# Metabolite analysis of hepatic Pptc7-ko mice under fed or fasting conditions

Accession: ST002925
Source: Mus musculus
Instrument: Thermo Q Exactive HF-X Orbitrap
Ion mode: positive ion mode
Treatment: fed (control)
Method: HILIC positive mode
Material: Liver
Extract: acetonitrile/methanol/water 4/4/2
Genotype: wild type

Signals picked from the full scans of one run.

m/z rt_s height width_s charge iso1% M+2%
414.215 30 1.3e8 4 - - -
434.312 30 1.6e7 4 1 30 -
239.118 30 1.5e7 2 1 16 -
122.097 30 1.1e7 3 - - -
823.548 30 9.0e6 3 1 59 -
378.054 30 8.4e6 3 - - -
374.478 30 8.1e6 3 - - -
376.730 30 7.2e6 3 1 19 -
375.782 30 6.6e6 3 - - -
395.203 30 4.6e6 4 - - -
391.383 30 4.2e6 4 - - -
392.776 30 4.1e6 3 - - -
507.272 30 3.6e6 2 - - -
393.789 30 3.4e6 3 - - -
398.241 30 4.1e8 4 1 25 3
773.493 30 3.0e8 4 1 47 12
338.341 30 6.1e7 2 1 22 -
789.467 30 2.8e7 3 1 50 18
407.301 30 2.3e7 5 1 25 4
485.289 30 1.2e7 3 1 32 -
446.280 30 1.1e7 3 - - -
447.287 30 9.8e6 3 - - -
283.057 30 7.6e6 2 - - -
502.316 30 6.2e6 2 - - -
448.294 30 5.3e6 3 - - -
336.326 31 4.3e7 2 1 25 -
352.321 31 4.1e7 2 1 21 -
354.337 31 1.1e7 2 - - -
291.216 31 1.1e7 2 - - -
368.316 31 6.9e6 2 - - -
617.406 31 6.6e6 2 1 48 -
350.305 31 5.9e6 5 1 24 -
313.198 31 5.2e6 2 - - -
408.368 31 5.2e6 3 - - -
291.253 31 4.8e6 2 - - -
413.323 31 4.7e6 3 - - -
319.299 31 3.5e6 2 - - -
391.342 31 3.3e6 2 - - -
242.154 31 2.0e8 3 1 17 1
380.336 31 1.1e7 2 - - -
444.332 31 1.0e7 2 1 27 -
385.292 31 8.1e6 2 - - -
457.349 31 7.9e6 2 - - -
363.310 31 7.6e6 2 - - -
438.379 31 3.4e6 2 - - -
415.211 32 1.8e9 3 1 27 4
432.238 32 5.9e8 3 1 27 4
437.193 32 1.9e8 3 1 27 4
119.086 32 1.9e8 3 1 9 -
281.138 32 8.9e7 3 1 15 2
531.274 32 8.1e7 2 1 37 7
846.442 32 7.9e7 3 1 54 19
135.080 32 6.8e7 3 1 9 -
424.363 32 3.6e7 2 1 24 -
851.397 32 2.8e7 3 1 54 16
397.201 32 2.6e7 3 - - -
429.318 32 2.1e7 2 1 24 -
556.306 32 1.9e7 2 1 35 -
295.117 32 1.5e7 3 1 17 -
812.445 32 1.4e7 3 1 61 13
107.086 32 1.2e7 2 - - -
452.395 32 1.1e7 2 - - -
91.055 32 1.1e7 3 - - -
407.337 32 8.1e6 2 - - -
133.065 32 7.0e6 3 - - -
867.370 32 6.1e6 3 - - -
449.286 32 5.9e6 2 - - -
417.291 32 5.0e6 2 - - -
413.147 32 5.0e6 2 - - -
263.128 32 4.5e6 3 - - -
553.256 32 4.4e6 2 - - -
132.081 32 4.3e6 2 - - -
118.065 32 3.5e6 3 - - -
105.070 32 3.4e6 2 - - -
453.167 32 9.7e7 3 1 29 7
212.020 32 7.2e7 3 1 10 8
488.358 32 1.8e7 2 1 31 -
493.313 32 8.7e6 2 - - -
548.300 32 7.4e6 3 - - -
258.206 32 6.4e6 3 - - -
413.195 32 5.4e6 3 - - -
473.264 32 5.1e6 3 - - -
352.307 32 4.4e6 2 - - -
476.264 32 4.2e6 2 - - -
446.253 32 4.1e6 3 - - -
176.107 32 3.9e6 3 - - -
460.269 32 3.9e6 4 1 25 -
147.065 32 3.6e6 3 - - -
482.404 32 3.5e6 3 - - -
459.237 32 3.3e6 2 - - -
207.159 33 8.5e7 2 1 12 -
468.389 33 3.7e7 2 1 30 -
224.186 33 2.9e7 2 - - -
229.141 33 1.6e7 2 - - -
473.345 33 1.4e7 2 - - -
496.421 33 1.2e7 2 1 28 -
151.096 33 8.9e6 3 - - -
357.173 33 8.6e6 2 1 22 -
370.332 33 6.2e6 4 - - -
387.180 33 5.6e6 3 - - -
501.376 33 4.1e6 2 - - -
133.086 33 3.6e6 2 - - -
245.115 33 3.3e6 2 - - -
532.384 33 2.8e7 2 1 30 -
268.212 33 1.7e7 2 - - -
367.269 33 6.3e6 2 - - -
537.340 33 5.2e6 2 - - -
442.337 33 4.0e6 2 - - -
392.313 33 3.7e6 3 - - -
256.227 33 3.6e6 3 - - -
193.159 33 3.3e6 3 - - -
228.196 34 8.1e7 3 1 14 -
251.185 34 3.7e7 2 1 12 -
512.416 34 2.9e7 2 1 28 -
344.316 34 2.1e7 2 - - -
309.227 34 1.8e7 2 - - -
273.167 34 1.1e7 2 - - -
384.295 34 1.1e7 2 - - -
244.227 34 8.3e6 2 - - -
316.284 34 6.9e6 2 - - -
138.091 34 6.3e6 2 - - -
255.207 34 5.1e6 2 - - -
334.310 34 4.5e6 3 1 26 -
386.326 34 4.4e6 3 - - -
326.254 34 4.3e6 2 - - -
211.169 34 3.9e6 3 - - -
517.371 34 3.5e6 3 - - -
255.065 34 3.2e6 2 - - -
230.212 34 3.9e7 2 1 14 -
576.411 34 3.8e7 2 1 31 -
437.374 34 1.9e7 2 1 30 -
556.442 34 1.3e7 2 1 31 -
212.201 34 4.7e6 2 - - -
231.105 35 3.9e8 2 1 12 5
216.196 35 7.8e7 2 1 14 -
167.107 35 3.6e7 2 1 11 -
253.087 35 3.4e7 2 - - -
226.180 35 3.0e7 2 1 14 -
664.462 35 2.5e7 2 1 39 8
620.437 35 2.5e7 2 1 36 -
244.191 35 2.4e7 2 1 14 -
708.489 35 1.9e7 2 1 43 -
114.092 35 1.7e7 2 - - -
627.535 35 1.4e7 2 1 52 14
198.185 35 1.3e7 2 1 10 -
246.152 35 1.2e7 2 - - -
257.222 35 1.2e7 2 - - -
214.180 35 6.9e6 4 1 11 -
796.542 35 6.8e6 2 - - -
600.468 35 5.7e6 2 - - -
575.504 35 5.5e6 2 - - -
181.159 35 5.3e6 2 - - -
212.164 35 5.2e6 2 - - -
599.504 35 5.1e6 2 1 50 -
506.275 35 5.0e6 2 - - -
213.094 35 4.4e6 2 - - -
644.494 35 4.1e6 2 - - -
287.215 35 3.9e6 2 - - -
240.196 35 3.8e6 2 - - -
199.169 35 3.7e6 2 - - -
836.544 35 3.4e6 3 1 53 22
163.148 35 3.4e6 2 - - -
480.278 35 3.1e7 2 1 28 -
533.326 35 2.1e7 2 1 28 -
498.289 35 1.5e7 2 1 29 -
496.272 35 1.4e7 2 1 31 -
462.267 35 1.1e7 2 - - -
272.258 35 8.9e6 3 1 18 -
516.299 35 7.0e6 2 1 28 -
464.283 35 5.3e6 2 1 34 -
531.309 35 3.2e6 2 - - -
269.061 35 3.1e6 2 - - -
331.205 36 6.7e7 3 1 17 4
538.281 36 5.1e6 3 1 26 -
764.522 36 3.8e7 3 1 47 28
768.554 36 1.1e7 6 1 49 13
740.522 36 1.1e7 3 1 45 -
790.537 36 8.2e6 8 1 46 -
792.553 36 6.5e6 3 1 49 20
762.506 36 4.0e6 8 1 54 -
716.522 36 4.0e6 5 1 45 15
738.506 36 3.2e6 7 1 47 -
247.100 36 3.2e6 4 - - -
353.187 37 1.3e7 5 1 16 3
321.131 37 1.5e7 5 1 14 3
195.123 37 7.3e6 6 1 9 -
239.149 37 4.7e6 5 1 12 -
437.193 38 4.3e7 5 1 26 4
217.105 38 1.3e7 4 1 9 -
261.131 38 7.4e6 3 1 9 -
304.285 38 4.7e6 3 1 18 -
269.082 38 4.5e6 5 1 13 5
304.300 38 3.7e6 7 1 27 -
473.265 38 5.7e6 6 1 31 6
290.269 38 3.5e6 4 1 18 -
173.078 39 4.5e6 5 1 7 -
104.993 40 7.5e6 7 1 3 -
105.043 40 6.3e6 173 1 5 -
685.435 40 4.7e6 19 - - -
537.260 41 1.9e7 9 1 30 6
